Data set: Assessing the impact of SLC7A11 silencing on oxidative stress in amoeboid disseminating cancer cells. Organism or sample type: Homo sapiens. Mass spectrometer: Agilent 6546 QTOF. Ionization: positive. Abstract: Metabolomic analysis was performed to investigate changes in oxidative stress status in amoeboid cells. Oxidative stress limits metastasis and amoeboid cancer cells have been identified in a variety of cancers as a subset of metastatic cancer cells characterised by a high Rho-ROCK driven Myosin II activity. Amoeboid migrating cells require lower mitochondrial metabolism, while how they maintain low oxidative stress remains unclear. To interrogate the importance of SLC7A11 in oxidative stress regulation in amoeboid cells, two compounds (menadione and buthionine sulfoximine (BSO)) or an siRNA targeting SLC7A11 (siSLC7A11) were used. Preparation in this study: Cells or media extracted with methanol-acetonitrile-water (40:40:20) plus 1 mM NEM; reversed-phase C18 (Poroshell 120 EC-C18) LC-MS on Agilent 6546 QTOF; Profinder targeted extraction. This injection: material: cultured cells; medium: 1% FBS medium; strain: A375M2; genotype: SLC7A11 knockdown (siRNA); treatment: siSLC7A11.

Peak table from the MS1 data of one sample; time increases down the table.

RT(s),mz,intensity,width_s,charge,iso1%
172,138.972,1.2e4,6,-,-
172,334.889,8.8e3,10,-,-
172,143.969,6.0e3,12,-,-
172,308.941,5.9e3,10,-,-
172,185.961,5.9e3,4,-,-
172,244.910,5.7e3,10,-,-
172,309.938,5.6e3,11,-,-
172,336.888,5.2e3,6,-,-
172,335.889,4.6e3,9,-,-
173,218.929,9.3e3,5,-,-
173,334.901,6.6e3,10,-,-
173,240.900,6.2e3,4,-,-
173,222.888,5.4e3,4,-,-
173,318.886,4.9e3,10,-,-
174,288.908,9.9e3,15,-,-
174,144.101,5.9e3,11,-,-
174,224.905,5.1e3,9,-,-
175,310.890,1.1e4,6,-,-
175,126.127,7.7e3,8,-,-
175,356.907,7.3e3,5,-,-
175,218.185,6.6e3,4,-,-
175,446.854,5.7e3,4,-,-
176,164.919,1.8e4,5,-,-
176,272.943,1.5e4,5,1,24
176,408.917,1.1e4,5,-,-
176,468.846,8.6e3,5,-,-
176,204.956,8.6e3,4,-,-
176,340.931,8.0e3,5,-,-
176,536.833,5.9e3,4,-,-
176,544.889,5.7e3,5,-,-
176,288.920,5.7e3,7,-,-
176,263.144,5.3e3,5,-,-
176,424.893,4.6e3,4,-,-
177,400.860,8.8e3,7,-,-
177,748.850,8.7e3,5,1,21
177,604.823,8.1e3,5,-,-
177,816.837,7.9e3,4,-,-
177,612.877,7.7e3,5,-,-
177,884.828,7.3e3,4,-,-
177,680.865,7.2e3,4,-,-
177,740.797,6.9e3,5,-,-
177,672.810,6.8e3,5,-,-
177,876.768,6.5e3,4,-,-
177,952.817,5.5e3,4,-,-
177,162.950,5.5e3,5,-,-
177,476.904,5.1e3,4,-,-
177,776.802,4.8e3,4,-,-
178,762.788,2.0e4,4,-,-
178,422.854,1.8e4,4,-,-
178,694.802,1.7e4,4,-,-
178,830.776,1.7e4,4,-,-
178,626.814,1.7e4,4,-,-
178,558.827,1.5e4,4,-,-
178,974.807,1.3e4,4,-,-
178,966.749,1.1e4,4,-,-
178,294.938,6.5e3,5,-,-
178,718.833,6.4e3,5,-,-
178,778.764,6.4e3,4,-,-
178,854.807,6.3e3,4,-,-
178,786.820,6.3e3,6,-,-
178,1034.734,6.2e3,4,-,-
178,846.749,6.2e3,4,-,-
178,922.796,6.1e3,4,-,-
178,1102.720,5.9e3,4,-,-
178,514.871,5.6e3,4,-,-
178,280.871,5.5e3,4,-,-
178,302.854,5.2e3,5,-,-
178,582.857,5.0e3,5,-,-
178,106.950,5.0e3,5,-,-
178,778.751,4.6e3,5,-,-
178,1012.746,4.5e3,4,-,-
179,906.819,2.0e4,5,-,-
179,898.759,1.2e4,4,1,16
180,202.885,7.2e3,4,-,-
180,668.785,6.1e3,5,-,-
181,328.851,2.1e4,6,-,-
181,288.859,1.9e4,4,-,-
181,306.869,1.2e4,4,-,-
181,180.903,9.7e3,4,-,-
182,244.869,7.2e3,4,-,-
189,256.820,4.9e3,8,-,-
190,206.054,7.2e3,15,-,-
190,169.985,4.6e3,16,-,-
192,515.211,1.5e4,4,-,-
192,338.049,7.2e3,5,-,-
192,441.174,6.3e3,5,-,-
193,164.028,1.2e4,4,-,-
193,180.903,6.8e3,16,-,-
193,240.099,5.6e3,7,-,-
195,130.049,6.3e3,10,-,-
195,502.997,5.7e3,5,-,-
195,546.962,5.6e3,6,-,-
195,205.067,5.4e3,5,-,-
196,333.964,2.1e4,6,1,9
196,405.021,2.0e4,5,1,14
196,383.039,1.5e4,5,-,-
196,355.945,1.3e4,7,1,9
196,170.042,1.1e4,4,-,-
196,271.963,1.1e4,8,1,12
196,102.054,1.1e4,7,-,-
196,524.979,9.3e3,6,-,-
196,229.979,8.3e3,7,-,-
196,596.038,7.8e3,4,-,-
196,574.055,5.7e3,4,-,-
196,453.922,5.7e3,6,-,-
196,311.982,5.2e3,6,-,-
196,169.058,5.1e3,11,-,-
196,420.994,4.6e3,5,-,-
197,203.051,2.3e4,8,1,10
197,142.947,1.2e4,11,-,-
197,246.180,7.9e3,5,-,-
198,399.142,8.3e3,7,1,21
198,140.068,6.3e3,5,-,-
199,674.031,1.8e4,6,1,26
199,630.067,1.7e4,5,1,24
199,793.989,6.2e3,6,1,38
200,426.989,1.5e4,7,1,15
200,204.086,1.1e4,5,-,-
200,125.046,8.9e3,7,-,-
200,108.044,6.7e3,8,-,-
201,119.060,1.2e4,7,1,13
203,292.101,1.3e4,5,-,-
203,474.033,7.5e3,4,-,-
203,110.059,6.4e3,7,-,-
203,121.028,4.5e3,4,-,-
204,314.083,2.0e4,6,1,14
204,113.029,1.9e4,4,-,-
204,274.091,1.4e4,5,-,-
204,112.021,5.5e3,4,-,-
204,365.103,4.7e3,13,-,-
205,129.065,1.6e4,5,-,-
205,671.921,9.1e3,7,1,30
205,280.897,7.9e3,6,-,-
205,394.928,6.3e3,6,-,-
205,1124.904,6.1e3,7,1,30
205,126.037,5.6e3,4,-,-
205,376.918,5.5e3,10,-,-
205,1014.989,5.2e3,4,-,-
205,892.283,5.1e3,6,1,40
205,198.130,4.5e3,5,-,-
205,685.277,4.5e3,7,1,41
206,545.950,1.5e4,8,1,15
206,1058.958,1.3e4,5,1,39
206,693.904,1.1e4,6,-,-
206,1080.939,1.1e4,5,1,27
206,727.927,1.1e4,6,1,22
206,1036.970,9.1e3,5,1,42
206,749.908,8.8e3,8,1,15
206,715.885,8.7e3,9,1,23
206,252.143,7.3e3,5,-,-
206,1102.920,6.3e3,6,1,33
206,771.890,6.3e3,8,-,-
206,416.910,6.3e3,9,-,-
206,302.879,6.0e3,8,-,-
206,611.901,5.5e3,7,-,-
207,567.932,1.7e4,9,1,19
207,653.886,5.7e3,7,-,-
208,263.145,1.5e4,4,-,-
208,115.050,1.4e4,6,-,-
208,589.916,1.2e4,8,1,14
208,705.015,9.5e3,4,-,-
208,683.032,8.3e3,4,-,-
208,661.051,8.0e3,4,-,-
209,176.040,1.7e4,4,-,-
209,170.032,1.6e4,4,-,-
209,726.996,5.9e3,6,-,-
210,730.234,8.5e3,6,1,36
211,568.182,2.0e4,6,1,28
211,155.081,1.9e4,8,-,-
211,493.980,1.2e4,6,-,-
211,357.248,1.2e4,5,-,-
211,155.117,8.3e3,4,-,-
211,110.059,6.4e3,8,-,-
212,343.233,1.9e4,5,1,20
212,589.940,1.6e4,10,1,18
212,368.021,1.3e4,5,-,-
212,523.995,1.3e4,8,1,20
212,141.065,1.2e4,4,-,-
212,466.011,1.2e4,5,-,-
212,324.057,1.1e4,5,-,-
212,200.931,1.0e4,6,-,-
212,119.034,7.6e3,4,-,-
212,102.054,6.5e3,5,-,-
212,272.226,6.2e3,9,-,-
213,545.977,2.2e4,9,1,18
213,152.056,1.9e4,5,-,-
213,524.055,1.5e4,4,-,-
213,313.222,1.3e4,5,1,24
213,862.057,1.2e4,5,-,-
213,465.982,1.1e4,6,3,45
213,250.092,1.0e4,5,-,-
213,110.071,1.0e4,4,-,-
213,884.039,9.3e3,5,1,40
213,444.031,9.1e3,4,-,-
213,150.077,7.8e3,5,-,-
213,561.942,7.7e3,13,1,22
213,197.137,7.7e3,9,-,-
213,370.050,7.7e3,6,-,-
213,371.227,7.4e3,5,-,-
213,806.052,7.4e3,5,-,-
